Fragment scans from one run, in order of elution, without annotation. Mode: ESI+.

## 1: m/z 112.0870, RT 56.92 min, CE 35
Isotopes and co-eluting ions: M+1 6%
peaks <- data.frame(Mz = c(72.063, 70.062, 67.088, 95.053, 88.051, 59.046, 96.876, 69.018),
  h = c(100, 69, 48, 39, 29, 25, 10, 7))

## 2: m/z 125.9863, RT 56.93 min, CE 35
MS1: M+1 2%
peaks <- data.frame(Mz = c(84.901, 105.515),
  h = c(100, 4))

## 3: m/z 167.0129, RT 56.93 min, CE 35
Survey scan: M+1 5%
peaks <- data.frame(Mz = c(125.946, 146.308),
  h = c(100, 8))

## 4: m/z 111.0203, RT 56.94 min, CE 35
peaks <- data.frame(Mz = c(66.083, 95.120, 69.050, 67.043, 70.061, 102.118, 107.016),
  h = c(100, 29, 26, 24, 23, 6, 6))

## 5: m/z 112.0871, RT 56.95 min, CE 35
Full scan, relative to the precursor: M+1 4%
peaks <- data.frame(Mz = c(96.986, 98.034, 83.950, 102.110, 67.074, 68.907, 57.044, 82.880, 85.108),
  h = c(100, 87, 55, 49, 49, 21, 10, 10, 7))

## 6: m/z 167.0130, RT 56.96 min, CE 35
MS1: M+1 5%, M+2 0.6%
peaks <- data.frame(Mz = c(125.943),
  h = c(100))

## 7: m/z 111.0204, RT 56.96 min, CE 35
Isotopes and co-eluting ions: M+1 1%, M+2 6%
peaks <- data.frame(Mz = c(98.117, 68.956),
  h = c(100, 2))

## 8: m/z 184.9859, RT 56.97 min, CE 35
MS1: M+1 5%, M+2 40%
peaks <- data.frame(Mz = c(144.041, 141.016, 176.170, 140.186, 166.942),
  h = c(100, 81, 6, 5, 4))

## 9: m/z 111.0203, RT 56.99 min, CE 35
peaks <- data.frame(Mz = c(71.074, 100.948, 84.075, 83.006, 102.082, 107.938, 104.066, 102.909, 95.076, 80.945),
  h = c(100, 37, 36, 33, 29, 18, 16, 9, 8, 4))

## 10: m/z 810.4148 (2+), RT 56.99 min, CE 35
peaks <- data.frame(Mz = c(736.577, 680.588, 679.751, 737.580, 1164.407, 801.850, 666.074, 722.634, 1165.494, 787.796, 788.413, 1221.506, 1065.399, 793.498, 1066.466, 727.763, 1222.520, 994.400),
  h = c(100, 33, 31, 22, 18, 15, 14, 13, 12, 10, 9, 9, 8, 7, 5, 5, 5, 5))

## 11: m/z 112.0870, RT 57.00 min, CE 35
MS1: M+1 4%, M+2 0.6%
peaks <- data.frame(Mz = c(95.130, 84.953, 79.048),
  h = c(100, 66, 42))

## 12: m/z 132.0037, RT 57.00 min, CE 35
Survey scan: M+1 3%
peaks <- data.frame(Mz = c(87.996, 103.957, 91.012),
  h = c(100, 19, 4))

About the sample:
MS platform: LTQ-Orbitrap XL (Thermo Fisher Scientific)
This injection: blank injection
Data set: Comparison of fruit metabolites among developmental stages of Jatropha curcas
